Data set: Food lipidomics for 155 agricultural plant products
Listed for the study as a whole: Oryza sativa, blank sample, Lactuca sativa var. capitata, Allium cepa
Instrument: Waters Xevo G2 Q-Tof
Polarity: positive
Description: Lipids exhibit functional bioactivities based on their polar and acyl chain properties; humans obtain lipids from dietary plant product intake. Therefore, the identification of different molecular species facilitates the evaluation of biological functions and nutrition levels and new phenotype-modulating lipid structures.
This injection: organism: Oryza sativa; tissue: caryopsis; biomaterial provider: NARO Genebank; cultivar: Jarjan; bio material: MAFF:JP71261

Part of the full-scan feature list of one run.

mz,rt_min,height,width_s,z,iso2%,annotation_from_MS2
792.5993,4.68,4.9e3,6,1,-,
813.6134,4.68,2.9e3,6,-,-,
752.6008,4.68,2.0e3,6,-,-,
632.5234,4.71,1.9e4,6,1,-,C39H70NO5+
423.3962,4.74,3.8e3,10,1,-,
774.5975,4.74,2.4e3,10,-,-,
774.6091,4.75,2.0e3,11,-,-,
582.5082,4.77,1.5e4,7,1,-,
587.4625,4.81,2.8e3,7,1,-,
537.5346,4.84,6.6e4,5,1,9,
595.5874,4.84,6.1e3,5,1,5,
762.5944,4.85,3.4e3,7,1,-,
191.1824,4.90,2.3e3,7,-,-,
203.1793,4.90,2.2e3,5,-,-,
800.6235,4.90,1.9e3,7,1,-,
409.3821,4.92,5.2e4,6,1,6,C30H49+
789.6163,4.92,1.7e4,9,1,7,
603.4343,4.92,2.9e3,5,-,-,
787.5998,4.93,2.0e3,14,-,-,
788.6148,4.95,4.2e4,7,1,13,PC 36:1; C44H86NO8P [M+H]+
608.5231,4.95,1.1e4,6,1,-,
613.4810,4.95,1.8e3,6,1,-,
816.6520,4.97,1.2e4,6,1,17,
634.5397,5.00,1.8e5,8,1,10,
639.4952,5.00,1.9e4,10,1,10,
655.4689,5.00,9.3e3,6,1,-,
675.5669,5.00,5.3e3,8,1,-,
648.5555,5.00,4.8e3,6,-,-,
814.6283,5.00,4.7e3,13,1,-,
662.5700,5.00,2.9e3,6,-,-,
838.6225,5.00,2.4e3,8,-,-,
383.3667,5.06,3.8e4,7,1,4,
1153.8404,5.06,8.2e3,5,1,-,
617.5137,5.06,4.5e3,9,-,-,
599.5035,5.06,3.5e3,6,-,-,
1193.8730,5.09,2.6e4,5,1,33,
776.6201,5.09,4.1e3,7,-,-,
423.3977,5.12,8.8e4,7,1,6,
203.1800,5.12,3.8e3,6,-,-,
299.2714,5.12,2.8e3,6,-,-,
1194.8285,5.12,2.2e3,10,-,-,
205.1961,5.12,2.2e3,6,-,-,
219.2112,5.12,1.9e3,7,-,-,
409.3819,5.14,2.0e4,8,1,-,
798.6417,5.14,3.9e3,6,-,-,
395.3660,5.14,2.1e3,5,1,-,
228.1945,5.18,2.1e3,26,-,-,
680.4784,5.24,2.1e4,7,1,-,C42H67NO4P+
663.4508,5.24,2.1e4,6,1,-,
631.4663,5.24,1.1e4,8,-,-,
579.4396,5.24,5.7e3,10,-,-,
593.5117,5.24,2.7e3,11,-,-,
625.5556,5.24,1.8e3,12,-,-,
610.5388,5.27,2.3e5,8,1,10,DG 34:2; C37H68O5 [M+NH4]+
615.4941,5.27,2.3e4,9,1,-,
397.3818,5.27,1.1e4,7,-,-,
651.5644,5.27,5.3e3,10,1,-,
313.2738,5.27,3.1e3,12,-,-,
195.0647,5.27,2.7e3,12,-,-,
617.5096,5.27,2.0e3,8,-,-,
565.5654,5.32,5.3e4,7,1,-,
575.5031,5.32,8.4e3,7,-,-,
411.3971,5.32,4.1e3,8,-,-,
623.6202,5.32,3.1e3,7,-,-,
659.4834,5.32,1.9e3,8,-,-,
636.5547,5.35,2.9e5,7,1,11,DG 36:3; C39H70O5 [M+NH4]+
423.3971,5.35,2.7e4,7,1,-,
641.5101,5.35,2.0e4,9,1,-,
657.4828,5.35,8.9e3,9,-,-,
677.5800,5.35,7.3e3,9,1,-,
619.5283,5.35,4.1e3,8,1,-,
634.4813,5.35,3.5e3,9,-,-,
664.5855,5.35,2.8e3,8,-,-,
706.5946,5.35,1.9e3,9,-,-,
654.5985,5.38,5.1e3,7,-,-,
147.9320,5.38,2.3e3,124,-,-,
676.5498,5.41,3.6e3,9,-,-,
602.5194,5.41,2.7e3,9,-,-,
816.6455,5.43,4.0e3,8,1,-,
658.4907,5.43,2.1e3,3,-,-,
195.0678,5.45,1.8e3,9,-,-,
844.6855,5.46,2.1e4,6,1,-,C48H93NO10 [M+H]+
866.6665,5.46,5.8e3,6,1,-,
586.5387,5.51,1.5e4,9,1,-,DG 32:0; C35H68O5 [M+NH4]+
591.4944,5.51,4.0e3,8,-,-,
228.1974,5.51,2.4e3,27,-,-,
788.6387,5.52,2.8e3,5,1,18,
551.5007,5.57,4.7e3,6,1,-,
684.2008,5.57,1.9e3,6,1,31,
612.5527,5.59,1.8e5,6,1,10,DG 34:1; C37H70O5 [M+NH4]+
617.5094,5.59,1.7e4,7,1,9,
633.4831,5.59,7.6e3,5,1,-,
595.5269,5.59,5.9e3,7,1,10,
653.5829,5.59,3.8e3,8,-,-,
656.6146,5.59,2.8e3,6,1,-,
626.5710,5.60,3.7e3,8,1,-,
615.5697,5.60,2.0e3,8,-,-,
826.6720,5.64,4.3e3,6,1,-,
638.5681,5.67,3.1e5,6,1,11,DG 36:2; C39H72O5 [M+NH4]+
577.5170,5.67,9.0e3,8,1,-,
339.2879,5.67,6.3e3,8,1,-,
666.5996,5.67,3.8e3,9,1,-,
659.4980,5.69,9.4e3,8,1,13,
679.5946,5.69,8.0e3,7,1,-,
622.5459,5.69,2.7e3,6,-,-,
709.6182,5.69,1.9e3,8,-,-,
643.5232,5.71,2.0e4,10,1,11,
653.5904,5.73,2.3e3,8,-,-,
228.1945,5.74,2.1e3,8,-,-,
603.5318,5.76,9.9e3,6,1,16,
678.5626,5.76,4.2e3,6,-,-,
764.6372,5.78,3.6e3,8,1,9,
664.5853,5.82,3.8e3,7,1,-,
593.5953,5.83,1.2e4,5,1,7,
670.6319,5.83,2.6e3,6,-,-,
790.6509,5.85,4.6e3,9,1,-,
854.6874,5.87,2.0e3,5,-,-,
791.6610,5.87,2.2e3,3,-,-,
227.1294,5.88,1.9e3,21,-,-,
682.6333,5.88,1.1e4,5,1,14,
704.6104,5.88,2.9e3,4,1,12,
228.1971,5.90,2.8e3,13,-,-,
682.6307,5.91,9.1e3,6,1,-,
928.7508,5.92,2.6e3,3,-,-,
804.6656,5.93,5.1e3,5,1,-,
809.6257,5.93,2.5e3,5,1,-,
251.1859,5.94,1.8e3,25,-,-,
873.7214,5.95,2.1e3,5,1,-,
419.3147,5.95,4.5e3,165,-,-,
427.3776,5.95,3.2e3,16,-,-,
872.7156,5.96,3.8e3,5,-,-,
392.2873,5.96,3.1e3,35,1,-,
614.5709,5.99,4.2e3,7,1,-,
847.6379,6.01,2.5e3,4,1,24,
188.9587,6.01,1.9e3,11,-,-,
842.6845,6.02,5.0e3,5,1,-,
559.4758,6.02,1.9e3,2,-,-,
654.5641,6.03,2.8e3,4,-,-,
559.4696,6.03,1.9e3,2,-,-,
854.6889,6.04,3.3e3,5,1,-,
684.6473,6.08,3.0e4,5,1,11,
706.6271,6.08,6.2e3,5,1,-,
640.5852,6.09,2.1e4,6,1,10,DG 36:1; C39H74O5 [M+NH4]+
517.2950,6.09,1.0e4,6,1,108,
645.5421,6.09,3.4e3,6,1,-,
830.6820,6.09,3.0e3,6,1,-,
766.6529,6.11,4.5e3,6,1,12,
680.5844,6.13,5.4e3,5,1,-,
680.5773,6.14,3.7e3,7,-,-,
666.6062,6.16,6.3e3,2,-,-,
877.6314,6.16,1.8e3,4,-,-,
792.6684,6.17,5.5e3,6,-,-,
904.7549,6.17,3.4e3,6,1,-,
228.1959,6.17,2.0e3,11,-,-,
856.6996,6.18,1.4e4,5,1,25,C53H94NO7+
861.6565,6.19,4.9e3,7,1,-,
793.6733,6.19,2.6e3,8,1,-,
228.1991,6.19,2.2e3,5,-,-,
818.6842,6.24,2.3e4,6,1,16,C50H92NO7+
930.7734,6.24,2.5e3,8,1,-,
823.6342,6.25,6.8e3,6,1,17,
667.6116,6.25,2.1e3,8,-,-,
835.6408,6.27,3.5e3,6,-,-,
830.6838,6.28,1.1e4,6,1,-,C51H92NO7+
228.1937,6.28,2.0e3,9,-,-,
691.6498,6.33,1.9e3,8,-,-,
668.6537,6.34,3.1e4,6,1,13,
690.6364,6.34,4.5e3,4,1,12,
698.6653,6.35,8.9e3,5,1,10,
832.6995,6.41,5.1e4,6,1,18,Sitoindoside I; C51H90O7 [M+NH4]+
837.6548,6.41,1.1e4,8,1,21,
710.6671,6.41,2.9e3,6,-,-,
853.6346,6.42,2.3e3,8,1,37,
279.1592,6.43,2.6e3,64,-,-,
860.7275,6.48,3.3e3,10,-,-,
907.7734,6.49,1.9e3,7,-,-,
149.0243,6.50,2.7e3,51,-,-,
190.9583,6.50,1.9e3,7,-,-,
858.7135,6.50,8.5e3,5,1,-,
228.1968,6.50,2.0e3,22,-,-,
863.6729,6.51,3.8e3,4,1,-,
279.1597,6.51,2.4e3,6,-,-,
570.5249,6.52,3.6e3,5,1,-,
864.6717,6.53,1.9e3,5,-,-,
932.7863,6.54,2.1e3,5,-,-,
251.1838,6.59,1.9e3,6,-,-,
734.6631,6.59,2.2e3,3,1,-,
712.6786,6.60,8.3e3,5,1,15,
682.6678,6.60,5.0e3,5,1,10,
279.1593,6.60,2.2e3,7,-,-,
668.6181,6.62,2.9e3,6,1,13,
1024.8010,6.64,3.6e3,5,1,-,
912.7624,6.65,2.0e4,7,1,-,C57H102NO7+
917.7191,6.66,2.7e3,7,1,-,
886.7457,6.67,3.4e3,9,1,-,
654.6171,6.67,2.2e3,5,1,13,
147.9322,6.73,2.5e3,33,-,-,
279.1575,6.73,2.5e3,4,-,-,
628.6005,6.73,3.5e3,5,1,17,
170.1263,6.75,2.5e3,3,-,-,
858.7157,6.75,1.8e3,4,-,-,
279.1608,6.76,2.4e3,15,-,-,
392.2870,6.77,3.4e3,50,-,-,
228.1976,6.78,2.3e3,12,-,-,
170.1300,6.79,2.9e3,39,-,-,
696.6848,6.83,1.3e4,5,1,16,
718.6656,6.83,2.4e3,7,-,-,
719.6727,6.83,1.9e3,6,1,-,
888.7618,6.90,4.2e4,6,1,26,C55H102NO7+
893.7210,6.90,6.3e3,8,1,-,
860.7294,6.90,5.3e3,7,1,30,
930.7890,6.90,3.3e3,10,-,-,
853.7233,6.90,3.2e3,5,1,23,
929.7838,6.90,3.1e3,8,-,-,
822.7297,6.90,2.8e3,6,1,-,
909.6922,6.90,1.9e3,8,-,-,
893.7106,6.91,4.5e3,5,1,-,
910.7490,6.92,8.2e3,8,1,-,
914.7774,6.96,2.2e4,7,1,30,C57H104NO7+
919.7324,6.98,2.9e3,7,1,23,
279.1597,7.03,2.4e3,13,-,-,
427.3768,7.05,2.1e3,28,-,-,
170.1292,7.05,2.5e3,43,-,-,
228.1965,7.05,2.2e3,5,-,-,
673.5884,7.09,2.8e3,5,-,-,
869.7206,7.10,2.1e3,6,1,-,
906.7759,7.10,2.1e3,4,-,-,
864.7627,7.12,1.1e4,7,1,20,
886.7451,7.13,1.2e4,8,1,-,
812.6496,7.15,7.5e3,6,1,19,
855.7428,7.17,2.1e3,9,-,-,
927.7672,7.17,1.8e3,8,-,-,
890.7783,7.19,2.4e4,8,1,-,C55H104NO7+
895.7340,7.19,4.1e3,8,1,-,
953.7884,7.19,2.8e3,9,-,-,
912.7611,7.20,3.6e4,7,1,24,C55H103NNaO7+
917.7172,7.20,3.1e3,8,1,-,
656.6351,7.20,3.0e3,4,-,-,
954.7767,7.20,2.2e3,6,-,-,
954.7991,7.23,1.9e3,9,-,-,
916.7937,7.27,1.5e4,9,1,-,C57H106NO7+
862.7469,7.28,4.8e3,17,1,-,
722.6617,7.30,3.4e3,7,1,-,
1010.8250,7.32,2.5e3,4,1,-,
279.1607,7.32,2.4e3,16,-,-,
812.6508,7.35,2.4e4,6,1,21,
853.6768,7.35,2.3e3,5,1,-,
149.0244,7.36,2.2e3,52,-,-,
227.1287,7.36,1.8e3,68,-,-,
392.2835,7.37,2.7e3,9,-,-,
888.7615,7.44,5.0e4,7,1,-,C55H102NO7+
892.7911,7.44,6.2e3,21,1,-,
919.8098,7.44,4.7e3,7,1,-,
930.7895,7.44,3.5e3,8,-,-,
891.7726,7.44,2.7e3,8,-,-,
929.7926,7.45,4.6e3,9,1,-,
893.7176,7.45,4.4e3,7,1,-,
935.7072,7.48,1.9e3,7,1,-,
955.8042,7.49,3.3e3,8,-,-,
914.7776,7.51,4.6e4,8,1,-,C57H104NO7+
919.7318,7.51,3.1e3,11,1,-,
764.6745,7.51,2.1e3,6,1,-,
956.7939,7.51,1.8e3,8,1,-,
956.8060,7.54,2.5e3,11,1,-,
840.6994,7.54,2.2e3,6,1,-,
228.1968,7.54,2.1e3,30,-,-,
865.7655,7.56,2.2e3,6,-,-,
919.8025,7.57,2.2e3,5,-,-,
251.1848,7.58,2.0e3,20,-,-,
724.6791,7.59,2.1e3,4,1,-,
392.2871,7.60,2.6e3,23,-,-,
279.1603,7.64,1.8e3,24,-,-,
892.7436,7.68,3.0e4,6,1,17,
864.7615,7.68,1.2e4,7,1,21,C53H102NO7+
816.6993,7.68,5.7e3,7,1,-,
920.7571,7.68,2.5e3,4,-,-,
897.7022,7.70,2.2e3,6,1,20,
895.7332,7.71,3.7e3,10,-,-,
916.7932,7.73,3.6e4,12,1,-,C57H106NO7+
890.7777,7.73,3.2e4,11,1,-,C55H104NO7+
921.7510,7.73,5.1e3,11,1,-,
958.8304,7.73,2.1e3,10,1,28,
931.8076,7.74,3.7e3,11,1,-,
854.7210,7.74,2.2e3,5,-,-,
919.7973,7.74,2.2e3,6,-,-,
946.7628,7.74,2.0e3,12,-,-,
884.7550,7.77,1.8e3,7,-,-,
842.7215,7.79,3.1e4,7,1,22,C53H96NO6+
847.6752,7.79,3.6e3,7,1,-,
816.7087,7.79,1.9e3,6,1,-,
883.7467,7.81,1.8e3,8,-,-,
766.6869,7.84,2.9e3,6,1,-,
792.7051,7.89,1.9e4,7,1,12,C49H94NO6+
866.7795,7.89,5.6e3,5,1,-,
868.7395,7.92,2.4e4,9,1,-,TG 52:6; C55H94O6 [M+NH4]+
892.7956,7.94,3.2e4,8,1,-,
935.7804,7.94,1.7e4,8,1,-,
899.7101,7.94,1.5e4,8,1,-,
922.7835,7.94,5.4e3,9,1,32,
933.8208,7.94,2.8e3,9,1,-,
190.9552,7.94,2.2e3,17,-,-,
948.8672,7.94,1.8e3,6,-,-,
894.7535,7.97,3.6e5,8,1,22,
908.7718,7.97,4.6e3,8,1,42,
916.6859,7.97,4.5e3,9,-,-,
1010.8328,7.97,2.9e3,5,1,-,
964.7891,7.97,2.6e3,6,-,-,
918.8098,8.02,3.7e4,7,1,23,
856.7367,8.02,1.4e4,7,1,-,C54H98NO6+
959.8331,8.02,2.7e3,7,-,-,
859.7431,8.02,1.9e3,10,-,-,
818.7215,8.05,1.5e4,12,1,-,C51H96NO6+
960.8347,8.05,3.1e3,7,-,-,
882.7536,8.05,2.8e3,9,-,-,
844.7368,8.08,2.7e5,7,1,19,TG 50:4; C53H94O6 [M+NH4]+
885.7639,8.08,1.6e4,7,1,26,C55H101N2O6+
849.6928,8.08,1.4e4,7,1,17,
865.6650,8.08,5.8e3,7,1,24,
948.7961,8.08,2.8e3,8,-,-,
914.7766,8.08,2.2e3,11,1,-,
768.7016,8.15,2.9e3,9,-,-,
806.7166,8.15,2.6e3,5,-,-,
875.7089,8.17,1.3e4,9,1,-,
891.6774,8.17,4.4e3,11,1,-,
926.7868,8.17,1.9e3,5,-,-,
870.7513,8.19,4.7e5,7,1,20,TG 52:5; C55H96O6 [M+NH4]+
911.7799,8.19,2.3e4,7,1,-,C57H103N2O6+
986.8430,8.19,2.2e3,9,1,-,
896.6586,8.23,3.1e4,8,-,-,
912.7749,8.23,9.5e3,11,-,-,
897.0989,8.23,9.2e3,6,-,-,
896.9275,8.23,9.1e3,10,-,-,
794.7221,8.23,5.8e3,10,1,12,
896.7669,8.26,2.1e6,11,1,18,TG 54:6; C57H98O6 [M+NH4]+
937.7935,8.26,6.0e4,10,1,22,C59H105N2O6+
901.7250,8.26,1.0e4,12,1,-,
924.7952,8.26,6.8e3,12,1,-,
1012.8499,8.26,5.9e3,10,1,-,
910.7801,8.26,5.8e3,10,-,-,
967.8065,8.26,4.1e3,10,-,-,
966.8106,8.26,3.6e3,12,-,-,
1026.8613,8.26,3.6e3,6,-,-,
944.8245,8.26,2.7e3,15,1,-,
952.8118,8.26,2.6e3,12,-,-,
896.9939,8.26,1.9e3,10,-,-,
832.7382,8.30,1.2e4,8,1,-,C52H98NO6+
917.6948,8.30,6.2e3,10,-,-,
820.7359,8.33,2.5e5,8,1,19,TG 48:2; C51H94O6 [M+NH4]+
858.7523,8.33,2.3e4,8,1,25,TG 51:4; C54H96O6 [M+NH4]+
861.7639,8.33,1.5e4,8,1,-,
884.7694,8.37,6.7e3,8,1,-,
920.8222,8.37,4.2e3,12,-,-,
846.7523,8.40,3.6e5,10,1,19,TG 50:3; C53H96O6 [M+NH4]+
887.7797,8.40,2.1e4,10,1,20,C55H103N2O6+
851.7086,8.40,1.4e4,8,-,-,
877.7257,8.46,8.9e3,8,1,15,
886.7861,8.46,7.3e3,12,-,-,
894.6987,8.46,2.4e3,10,-,-,
872.7681,8.49,3.5e6,8,1,18,
913.7939,8.49,7.8e4,8,1,22,
873.9119,8.49,1.6e4,6,-,-,
988.8490,8.49,5.5e3,8,1,-,
1002.8670,8.49,4.3e3,8,-,-,
873.2302,8.49,2.5e3,6,-,-,
899.9484,8.53,4.9e3,12,-,-,
963.6485,8.53,2.6e3,12,-,-,
962.6447,8.53,2.0e3,8,-,-,
898.7847,8.56,3.2e6,9,1,18,TG 54:5; C57H100O6 [M+NH4]+
899.6753,8.56,4.6e4,9,-,-,
899.0226,8.56,4.9e3,9,-,-,
989.6571,8.56,4.1e3,11,-,-,
835.7485,8.56,3.7e3,14,-,-,
939.8120,8.60,6.5e4,11,1,23,C59H107N2O6+
834.7528,8.60,8.9e3,13,1,25,
1014.8683,8.60,6.4e3,11,1,-,
912.7997,8.60,5.8e3,6,-,-,
968.8228,8.60,4.3e3,11,1,-,
919.7157,8.60,3.4e3,13,-,-,
1028.8817,8.60,3.2e3,9,1,-,
860.7695,8.64,2.2e4,10,1,-,TG 51:3; C54H98O6 [M+NH4]+
796.7369,8.64,1.4e4,8,1,-,C49H98NO6+
903.7447,8.64,1.0e4,13,-,-,
926.8151,8.64,6.6e3,13,1,-,
822.7542,8.67,1.3e5,8,1,18,TG 48:1; C51H96O6 [M+NH4]+
924.8021,8.67,1.2e4,8,1,-,C59H106NO6+
886.7860,8.70,1.8e4,8,1,-,TG 53:4; C56H100O6 [M+NH4]+
853.7285,8.74,1.2e4,8,-,-,
919.8123,8.74,5.0e3,10,-,-,
870.7028,8.74,2.7e3,8,-,-,
848.7698,8.77,2.6e6,9,1,17,TG 50:2; C53H98O6 [M+NH4]+
889.7965,8.77,6.2e4,9,1,21,C55H105N2O6+
964.8519,8.77,6.2e3,9,-,-,
918.8111,8.77,4.1e3,10,-,-,
575.5048,8.77,2.5e3,9,-,-,
874.6787,8.81,4.3e4,9,-,-,
875.0165,8.81,6.8e3,9,-,-,
874.7848,8.85,3.8e6,9,1,18,
915.8112,8.85,6.9e4,9,1,21,C57H107N2O6+
1004.8892,8.85,4.1e3,11,-,-,
965.6576,8.85,4.1e3,9,1,-,
